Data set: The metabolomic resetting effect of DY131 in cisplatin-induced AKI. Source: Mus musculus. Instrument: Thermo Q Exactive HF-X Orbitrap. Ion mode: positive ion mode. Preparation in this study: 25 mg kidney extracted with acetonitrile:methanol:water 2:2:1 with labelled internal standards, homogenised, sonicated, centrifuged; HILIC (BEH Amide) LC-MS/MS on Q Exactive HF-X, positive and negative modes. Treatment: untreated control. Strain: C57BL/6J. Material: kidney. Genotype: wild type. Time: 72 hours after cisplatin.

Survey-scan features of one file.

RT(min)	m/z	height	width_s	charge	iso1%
5.45	90.1	8.3e4	40	-	-
5.45	246.1	6.3e4	6	-	-
5.45	201.0	4.8e4	12	-	-
5.45	257.1	3.8e4	6	-	-
5.46	124.0	6.1e4	13	-	-
5.46	288.3	4.4e4	11	-	-
5.48	208.2	2.3e5	9	-	-
5.48	83.1	1.4e5	34	-	-
5.48	194.2	4.7e4	7	-	-
5.49	186.1	3.0e5	6	-	-
5.49	99.1	2.7e5	6	-	-
5.49	277.1	2.7e5	3	-	-
5.49	188.1	2.3e5	11	-	-
5.49	361.1	1.3e5	5	-	-
5.49	98.1	1.3e5	6	-	-
5.49	430.2	9.3e4	5	-	-
5.49	299.1	7.8e4	7	-	-
5.49	170.1	6.1e4	5	-	-
5.51	96.0	2.8e5	15	-	-
5.51	128.1	2.3e5	19	-	-
5.51	155.1	1.6e5	23	-	-
5.51	314.9	1.4e5	6	-	-
5.51	75.1	5.5e4	6	-	-
5.51	316.0	5.1e4	4	-	-
5.52	157.1	2.1e5	4	-	-
5.52	255.1	1.3e5	6	-	-
5.52	232.1	1.2e5	4	-	-
5.54	339.1	1.8e5	3	-	-
5.55	160.9	2.3e5	4	-	-
5.55	201.9	1.9e5	8	-	-
5.55	189.1	1.7e5	4	-	-
5.57	294.9	3.1e5	10	-	-
5.57	218.9	2.8e5	10	-	-
5.57	194.0	2.4e5	5	-	-
5.57	290.0	1.7e5	4	-	-
5.57	274.0	4.5e4	6	-	-
5.58	316.9	3.5e5	7	-	-
5.58	182.9	2.9e5	6	-	-
5.58	184.9	1.4e5	6	-	-
5.60	964.7	1.8e5	5	-	-
5.60	706.7	1.1e5	5	-	-
5.60	610.8	8.6e4	5	-	-
5.60	78.0	4.8e4	6	-	-
5.61	472.8	3.6e5	6	-	-
5.61	1020.7	3.1e5	4	-	-
5.61	584.8	3.0e5	5	-	-
5.61	826.8	2.9e5	5	-	-
5.61	112.9	2.9e5	7	-	-
5.61	924.8	2.3e5	4	-	-
5.61	866.7	1.9e5	5	-	-
5.61	670.8	1.8e5	5	-	-
5.61	280.9	1.8e5	5	-	-
5.61	768.7	1.7e5	4	-	-
5.61	234.0	1.5e5	13	-	-
5.61	220.9	1.4e5	5	-	-
5.61	378.8	1.1e5	5	-	-
5.61	82.0	1.0e5	5	-	-
5.61	74.0	6.1e4	6	-	-
5.63	192.9	3.6e5	6	-	-
5.63	570.8	3.0e5	5	-	-
5.63	318.9	1.8e5	7	-	-
5.63	814.7	1.4e5	4	-	-
5.63	414.8	1.3e5	7	-	-
5.63	394.9	6.4e4	8	-	-
5.64	392.9	3.0e5	8	-	-
5.64	804.7	2.2e5	5	-	-
5.64	274.9	1.6e5	8	-	-
5.64	806.7	1.4e5	5	-	-
5.64	388.9	1.3e5	5	-	-
5.64	586.8	1.3e5	5	-	-
5.64	608.7	1.1e5	6	-	-
5.64	624.7	1.0e5	6	-	-
5.64	376.8	8.5e4	8	-	-
5.64	902.6	8.5e4	5	-	-
5.66	330.8	2.2e5	8	-	-
5.66	412.8	1.5e5	3	-	-
5.67	314.8	1.9e5	5	-	-
5.67	140.1	1.5e5	12	-	-
5.67	246.1	7.5e4	3	-	-
5.67	370.8	7.1e4	5	-	-
5.67	232.8	6.5e4	4	-	-
5.69	133.1	3.5e5	5	-	-
5.69	160.9	2.5e5	19	-	-
5.69	115.0	2.1e5	5	-	-
5.69	167.1	1.7e5	8	-	-
5.69	246.9	1.1e5	3	-	-
5.69	145.1	5.5e4	26	-	-
5.69	226.2	4.3e4	5	-	-
5.69	214.1	4.3e4	11	-	-
5.71	78.9	1.7e4	5	-	-
5.72	127.1	2.9e5	5	-	-
5.72	211.1	1.2e5	12	-	-
5.72	215.1	1.1e5	8	-	-
5.72	285.2	9.3e4	3	-	-
5.72	191.1	8.4e4	4	-	-
5.72	279.1	5.1e4	6	-	-
5.72	277.1	3.5e4	3	-	-
5.72	197.0	1.7e4	4	-	-
5.74	169.1	1.7e5	5	-	-
5.74	244.2	4.9e4	8	-	-
5.74	236.1	3.5e4	19	-	-
5.74	298.8	1.8e4	14	-	-
5.74	265.1	1.6e4	8	-	-
5.75	218.1	2.1e5	4	-	-
5.75	100.1	1.5e5	27	-	-
5.75	289.2	9.8e4	5	-	-
5.77	128.1	2.5e5	27	-	-
5.77	208.2	1.8e5	14	-	-
5.77	237.2	4.5e4	12	-	-
5.77	241.1	3.8e4	8	-	-
5.77	202.1	3.7e4	4	-	-
5.77	213.1	2.9e4	9	-	-
5.77	181.2	2.0e4	8	-	-
5.77	180.1	2.0e4	11	-	-
5.77	310.2	1.8e4	7	-	-
5.77	228.2	1.5e4	9	-	-
5.78	283.1	1.6e5	5	-	-
5.78	150.1	4.3e4	27	-	-
5.78	317.1	3.2e4	4	-	-
5.78	270.1	2.5e4	7	-	-
5.78	142.1	2.2e4	6	-	-
5.78	224.1	1.0e4	7	-	-
5.80	197.1	2.9e5	5	-	-
5.80	229.2	2.4e5	7	-	-
5.80	131.1	2.0e5	5	-	-
5.80	234.1	8.4e4	11	-	-
5.80	225.2	7.0e4	8	-	-
5.80	253.2	2.0e4	9	-	-
5.80	238.2	1.8e4	20	-	-
5.80	262.2	1.4e4	10	-	-
5.80	337.1	1.1e4	5	-	-
5.82	186.1	1.2e5	3	-	-
5.82	217.1	1.1e5	4	-	-
5.82	151.1	1.1e5	3	-	-
5.82	388.2	1.0e5	4	-	-
5.82	344.2	4.0e4	4	-	-
5.83	268.1	1.4e5	4	-	-
5.83	166.1	1.1e5	5	-	-
5.83	177.1	6.9e4	5	-	-
5.83	282.1	2.6e4	5	-	-
5.83	75.0	1.5e4	18	-	-
5.85	269.1	6.1e4	5	-	-
5.85	94.1	5.0e4	27	-	-
5.85	196.1	4.9e4	4	-	-
5.85	175.0	4.1e4	9	-	-
5.86	165.1	3.2e5	30	-	-
5.86	159.2	1.3e5	4	-	-
5.86	257.1	6.7e4	6	-	-
5.86	280.1	1.3e4	21	-	-
5.88	84.1	3.3e5	5	-	-
5.88	169.3	2.3e5	4	-	-
5.88	457.2	2.9e4	5	-	-
5.88	610.2	1.3e4	9	-	-
5.90	117.1	2.9e5	5	-	-
5.90	228.1	1.7e5	5	-	-
5.90	267.1	9.5e4	5	-	-
5.90	113.1	6.2e4	29	-	-
5.90	124.1	5.3e4	15	-	-
5.90	297.1	2.7e4	10	-	-
5.90	142.1	2.1e4	8	-	-
5.91	146.1	2.2e5	8	-	-
5.91	200.1	2.0e5	5	-	-
5.91	87.1	1.9e5	14	-	-
5.91	78.9	2.5e4	13	-	-
5.91	107.1	1.9e4	12	-	-
5.91	537.2	9.1e3	11	-	-
5.93	186.1	3.0e5	7	-	-
5.93	168.1	1.1e5	7	-	-
5.93	206.1	9.4e4	30	-	-
5.93	256.1	9.1e4	12	-	-
5.94	97.1	2.5e5	10	-	-
5.94	188.1	1.9e5	4	-	-
5.94	164.1	7.3e4	23	-	-
5.94	207.1	7.3e4	4	-	-
5.94	89.1	6.1e4	28	-	-
5.94	213.1	5.3e4	20	-	-
5.94	274.2	4.8e4	11	-	-
5.94	430.1	2.5e4	12	-	-
5.94	308.2	1.8e4	14	-	-
5.94	370.2	1.8e4	13	-	-
5.94	70.1	1.0e4	7	-	-
5.96	160.1	3.6e5	13	-	-
5.96	141.1	2.2e5	27	-	-
5.96	203.1	9.4e4	3	-	-
5.96	124.1	8.2e4	12	-	-
5.96	140.1	6.8e4	10	-	-
5.96	241.2	5.3e4	15	-	-
5.96	312.1	2.4e4	16	-	-
5.98	87.1	2.3e5	6	-	-
5.98	157.1	1.1e5	23	-	-
5.98	304.1	6.8e4	5	-	-
5.98	194.2	5.3e4	23	-	-
5.98	292.1	2.9e4	10	-	-
5.99	335.1	2.4e5	4	1	9
5.99	319.1	1.4e5	4	1	18
5.99	101.1	1.4e5	28	-	-
5.99	242.1	1.3e5	8	-	-
5.99	88.1	8.0e4	16	-	-
5.99	219.1	3.4e4	6	-	-
5.99	79.0	1.3e4	6	-	-
